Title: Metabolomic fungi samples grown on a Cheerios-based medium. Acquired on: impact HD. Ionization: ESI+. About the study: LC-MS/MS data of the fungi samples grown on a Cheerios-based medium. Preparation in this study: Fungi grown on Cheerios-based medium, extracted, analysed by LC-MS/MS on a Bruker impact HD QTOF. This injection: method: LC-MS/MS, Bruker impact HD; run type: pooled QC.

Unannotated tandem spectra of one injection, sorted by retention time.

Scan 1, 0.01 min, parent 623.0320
623.0315 | 100
558.0176 | 28
541.0081 | 11
540.0063 | 88
478.9899 | 5
477.9891 | 28
475.9917 | 18
457.9820 | 7
455.9878 | 19
415.9738 | 10
413.9778 | 13
393.9706 | 15
353.9548 | 5
351.9594 | 6
349.9658 | 4
331.9541 | 9
290.9290 | 4
269.9363 | 5

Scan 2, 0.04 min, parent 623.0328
623.0320 | 100
559.0168 | 6
558.0146 | 34
541.0046 | 9
540.0067 | 87
477.9896 | 33
475.9933 | 17
457.9836 | 5
455.9867 | 17
415.9718 | 14
413.9734 | 12
395.9700 | 4
393.9687 | 19
373.9655 | 4
353.9572 | 5
351.9578 | 5
331.9548 | 10
329.9604 | 5
289.9446 | 8
287.9491 | 4
274.9321 | 4
269.9391 | 5

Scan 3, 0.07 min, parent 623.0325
623.0316 | 100
558.0143 | 26
541.0099 | 9
540.0064 | 79
478.9848 | 5
477.9900 | 38
475.9940 | 16
457.9849 | 6
455.9872 | 20
415.9742 | 12
413.9766 | 15
395.9732 | 4
393.9714 | 18
391.9752 | 4
353.9548 | 7
351.9619 | 9
331.9540 | 11
289.9417 | 5

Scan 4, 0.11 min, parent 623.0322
623.0320 | 100
559.0186 | 4
558.0178 | 27
541.0049 | 10
540.0068 | 75
477.9894 | 24
475.9949 | 10
457.9879 | 4
455.9862 | 14
415.9724 | 9
413.9776 | 9
393.9713 | 14
353.9563 | 5
351.9573 | 3
333.9535 | 4
331.9523 | 10
311.9476 | 3
291.9411 | 3
289.9456 | 4
269.9352 | 6
267.9419 | 4
125.9916 | 5

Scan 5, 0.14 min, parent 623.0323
623.0315 | 100
558.0183 | 34
541.0038 | 8
540.0068 | 96
477.9902 | 35
475.9913 | 23
457.9852 | 6
455.9879 | 17
415.9681 | 10
413.9787 | 15
393.9686 | 20
351.9580 | 6
333.9455 | 5
331.9539 | 9
329.9578 | 4
289.9438 | 6
125.9913 | 5

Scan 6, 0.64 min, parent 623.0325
623.0314 | 100
558.0152 | 27
541.0128 | 8
540.0057 | 85
496.0057 | 4
478.9843 | 6
477.9894 | 29
475.9956 | 20
457.9864 | 6
455.9876 | 12
415.9718 | 13
413.9754 | 10
395.9684 | 4
393.9706 | 15
351.9594 | 8
331.9546 | 10
289.9426 | 9
287.9445 | 5
269.9366 | 4

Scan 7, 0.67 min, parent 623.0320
623.0310 | 100
558.0170 | 28
541.0078 | 12
540.0051 | 99
477.9886 | 37
475.9942 | 18
457.9847 | 8
455.9858 | 16
415.9701 | 13
413.9778 | 10
393.9714 | 21
351.9632 | 6
331.9532 | 7
329.9567 | 5
291.9405 | 4
289.9459 | 5
287.9475 | 4

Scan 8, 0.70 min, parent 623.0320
623.0314 | 100
558.0178 | 31
541.0081 | 12
540.0057 | 90
477.9915 | 40
475.9931 | 17
457.9879 | 6
455.9871 | 24
415.9750 | 11
413.9775 | 8
393.9678 | 20
391.9759 | 5
373.9658 | 4
353.9597 | 5
351.9586 | 6
333.9516 | 4
331.9541 | 8
291.9435 | 4
290.9295 | 5
289.9417 | 5

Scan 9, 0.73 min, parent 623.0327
623.0307 | 100
559.0162 | 6
558.0150 | 31
541.0054 | 11
540.0073 | 95
477.9875 | 29
475.9926 | 21
457.9798 | 6
455.9870 | 22
415.9742 | 11
413.9780 | 12
393.9709 | 19
351.9622 | 6
331.9555 | 9
291.9405 | 6
289.9425 | 7

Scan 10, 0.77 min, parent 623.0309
623.0325 | 100
558.0142 | 24
541.0084 | 9
540.0074 | 87
477.9889 | 26
475.9934 | 12
455.9867 | 15
415.9710 | 11
413.9757 | 10
393.9692 | 14
373.9635 | 4
352.9530 | 4
351.9601 | 6
331.9525 | 6
329.9547 | 5
289.9434 | 7

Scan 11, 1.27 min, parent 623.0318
623.0305 | 100
559.0139 | 3
558.0157 | 21
541.0127 | 6
540.0066 | 72
478.9898 | 4
477.9900 | 28
475.9921 | 18
457.9856 | 7
455.9890 | 16
415.9726 | 11
413.9763 | 11
411.9799 | 4
393.9716 | 17
351.9632 | 8
331.9550 | 9
309.9473 | 4
289.9412 | 4

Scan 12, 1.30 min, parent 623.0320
623.0321 | 100
559.0192 | 6
558.0175 | 27
541.0065 | 11
540.0072 | 92
477.9908 | 35
475.9934 | 19
455.9879 | 19
415.9742 | 11
413.9765 | 14
393.9707 | 19
353.9565 | 5
351.9595 | 8
331.9553 | 10
290.9294 | 6
289.9449 | 7

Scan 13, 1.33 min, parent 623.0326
623.0330 | 100
558.0173 | 29
541.0109 | 6
540.0066 | 95
478.9938 | 5
477.9895 | 35
475.9926 | 15
457.9806 | 8
455.9861 | 18
415.9736 | 12
413.9770 | 12
411.9860 | 4
393.9730 | 21
353.9555 | 6
351.9608 | 5
331.9526 | 9
289.9428 | 5
125.9906 | 4

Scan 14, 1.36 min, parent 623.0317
623.0325 | 100
558.0169 | 29
541.0083 | 11
540.0059 | 85
478.9913 | 5
477.9894 | 31
475.9957 | 17
457.9859 | 5
455.9896 | 13
415.9741 | 14
413.9746 | 14
395.9687 | 5
393.9704 | 13
353.9578 | 7
351.9607 | 9
333.9552 | 5
331.9530 | 7
290.9257 | 4
289.9432 | 7
287.9464 | 4
269.9381 | 4

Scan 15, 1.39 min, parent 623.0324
623.0322 | 100
559.0144 | 4
558.0160 | 27
541.0088 | 11
540.0043 | 75
494.0056 | 4
477.9912 | 34
475.9944 | 18
457.9819 | 5
455.9864 | 13
415.9743 | 7
413.9771 | 12
395.9663 | 6
393.9678 | 14
391.9687 | 4
353.9521 | 4
351.9609 | 5
331.9532 | 12
311.9487 | 4
290.9287 | 4
289.9399 | 4

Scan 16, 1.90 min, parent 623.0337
623.0334 | 100
558.0150 | 28
541.0110 | 11
540.0054 | 86
478.9933 | 4
477.9879 | 28
475.9951 | 16
457.9861 | 7
455.9883 | 18
415.9723 | 9
413.9785 | 12
395.9649 | 5
393.9688 | 17
351.9594 | 7
331.9562 | 7
291.9396 | 5
289.9420 | 5
245.9373 | 4
125.9933 | 4

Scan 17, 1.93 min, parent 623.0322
623.0325 | 100
559.0176 | 4
558.0159 | 31
541.0080 | 14
540.0067 | 99
494.0051 | 4
477.9916 | 34
475.9946 | 24
457.9835 | 4
455.9878 | 20
416.9645 | 4
415.9723 | 10
413.9770 | 12
395.9671 | 5
393.9709 | 21
391.9767 | 5
352.9484 | 7
351.9582 | 10
336.9536 | 4
331.9557 | 10
290.9295 | 5
289.9479 | 8
274.9329 | 6
204.9745 | 6

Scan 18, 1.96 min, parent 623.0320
623.0317 | 100
558.0146 | 32
541.0075 | 14
540.0061 | 99
478.9949 | 4
477.9893 | 36
475.9945 | 23
455.9884 | 22
415.9762 | 11
413.9755 | 14
395.9700 | 5
393.9718 | 22
373.9639 | 5
353.9557 | 8
351.9606 | 8
333.9509 | 4
331.9528 | 12
329.9614 | 5
289.9458 | 5
287.9445 | 5
125.9912 | 6

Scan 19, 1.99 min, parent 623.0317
623.0319 | 100
559.0211 | 4
558.0138 | 28
541.0086 | 9
540.0062 | 85
477.9907 | 29
475.9950 | 21
457.9813 | 5
455.9879 | 18
415.9702 | 9
413.9751 | 13
393.9701 | 18
373.9660 | 5
353.9551 | 5
351.9576 | 6
331.9521 | 10
291.9407 | 6
290.9239 | 5
289.9431 | 5
287.9520 | 5
269.9350 | 4
125.9918 | 4

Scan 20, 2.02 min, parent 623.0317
623.0317 | 100
558.0152 | 29
541.0117 | 10
540.0059 | 83
477.9875 | 33
475.9911 | 23
457.9831 | 5
455.9906 | 9
415.9749 | 14
413.9775 | 14
393.9712 | 18
391.9804 | 5
353.9518 | 6
351.9619 | 8
349.9613 | 5
331.9543 | 8
289.9426 | 4
287.9534 | 4

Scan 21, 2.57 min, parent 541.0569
315.0060 | 5
301.0818 | 6
299.1089 | 5
297.1369 | 4
296.1198 | 6
295.1569 | 4
295.1203 | 6
293.1369 | 5
293.0169 | 8
291.1151 | 4
284.1189 | 5
283.1092 | 7
279.1259 | 6
272.0309 | 7
271.1162 | 12
271.0330 | 66
269.1396 | 11
267.1240 | 12
265.1424 | 5
256.1299 | 5
251.0851 | 5
239.0918 | 5
156.0109 | 100
116.0264 | 4
108.0445 | 15
92.0510 | 13

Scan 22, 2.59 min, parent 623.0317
623.0319 | 100
559.0269 | 4
558.0153 | 25
541.0079 | 8
540.0064 | 70
478.9884 | 6
477.9885 | 25
475.9937 | 21
457.9810 | 5
455.9878 | 13
415.9717 | 13
413.9742 | 11
393.9675 | 11
373.9606 | 4
371.9623 | 4
353.9577 | 5
351.9603 | 5
331.9543 | 8
290.9262 | 3
289.9441 | 3
269.9395 | 5

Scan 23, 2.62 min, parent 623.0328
623.0323 | 100
559.0214 | 4
558.0167 | 38
541.0172 | 8
540.0051 | 83
478.9930 | 4
477.9887 | 31
475.9933 | 18
457.9833 | 6
455.9879 | 15
415.9713 | 10
414.9657 | 4
413.9789 | 19
395.9686 | 4
393.9708 | 18
373.9608 | 5
353.9544 | 4
351.9618 | 9
331.9554 | 10
290.9255 | 4
289.9420 | 6
287.9493 | 6
269.9405 | 4
247.9349 | 4
245.9376 | 4

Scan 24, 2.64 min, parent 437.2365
437.2350 | 100
268.1222 | 7
267.1225 | 10
253.1389 | 12
251.1269 | 7
223.0926 | 7
209.0772 | 6
123.9405 | 4

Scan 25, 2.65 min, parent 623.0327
623.0316 | 100
559.0178 | 5
558.0162 | 36
541.0115 | 11
540.0052 | 93
478.9902 | 6
477.9863 | 34
475.9927 | 22
457.9854 | 5
455.9862 | 18
415.9684 | 8
413.9785 | 14
393.9720 | 18
353.9519 | 5
351.9593 | 7
331.9552 | 11
290.9268 | 6
289.9413 | 5
125.9924 | 6

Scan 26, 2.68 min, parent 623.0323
623.0326 | 100
558.0175 | 28
541.0139 | 9
540.0059 | 87
477.9890 | 35
476.9920 | 4
475.9937 | 16
457.9879 | 5
455.9879 | 15
415.9745 | 6
413.9760 | 11
395.9644 | 4
393.9690 | 13
373.9667 | 5
353.9524 | 4
351.9604 | 5
331.9541 | 6
289.9420 | 4
168.0020 | 4

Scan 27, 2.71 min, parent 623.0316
623.0336 | 100
558.0162 | 22
541.0115 | 8
540.0047 | 86
477.9895 | 30
475.9932 | 19
455.9884 | 13
415.9741 | 9
413.9805 | 15
393.9717 | 21
373.9657 | 4
351.9607 | 5
331.9564 | 6
329.9601 | 5
289.9441 | 5
269.9384 | 4

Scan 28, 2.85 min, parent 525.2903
525.2863 | 100
341.1637 | 7
323.1547 | 5
313.1585 | 5
312.1513 | 4
309.1331 | 8
295.1505 | 4
295.1147 | 5
285.0287 | 4
283.1524 | 7
283.1191 | 7
281.1374 | 17
281.1073 | 5
280.1333 | 4
277.1076 | 4
267.1218 | 21
253.1472 | 6
253.0943 | 4
251.1268 | 5
237.1091 | 7
209.0817 | 6
181.0888 | 6
156.0137 | 9
123.0403 | 4

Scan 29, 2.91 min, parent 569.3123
569.3135 | 100
357.1643 | 8
351.1829 | 7
341.1587 | 7
339.1372 | 7
329.1594 | 8
327.1378 | 6
325.1637 | 12
323.1490 | 8
313.1643 | 15
311.1512 | 13
309.1674 | 10
309.1295 | 7
307.1516 | 7
295.1122 | 8
281.1389 | 13
279.1201 | 7
269.1363 | 7
267.1177 | 18
265.1008 | 8
255.1218 | 8
251.1260 | 10
249.1054 | 6
247.0822 | 6
237.1156 | 13
223.0938 | 15
209.0789 | 24
123.0404 | 8

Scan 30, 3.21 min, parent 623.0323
623.0325 | 100
558.0157 | 31
541.0077 | 10
540.0063 | 78
477.9901 | 35
475.9944 | 16
455.9865 | 17
415.9717 | 8
413.9793 | 9
395.9697 | 5
393.9709 | 14
373.9649 | 4
353.9574 | 5
351.9573 | 8
333.9492 | 4
331.9527 | 7
329.9553 | 4
290.9291 | 4
289.9414 | 6
287.9455 | 5
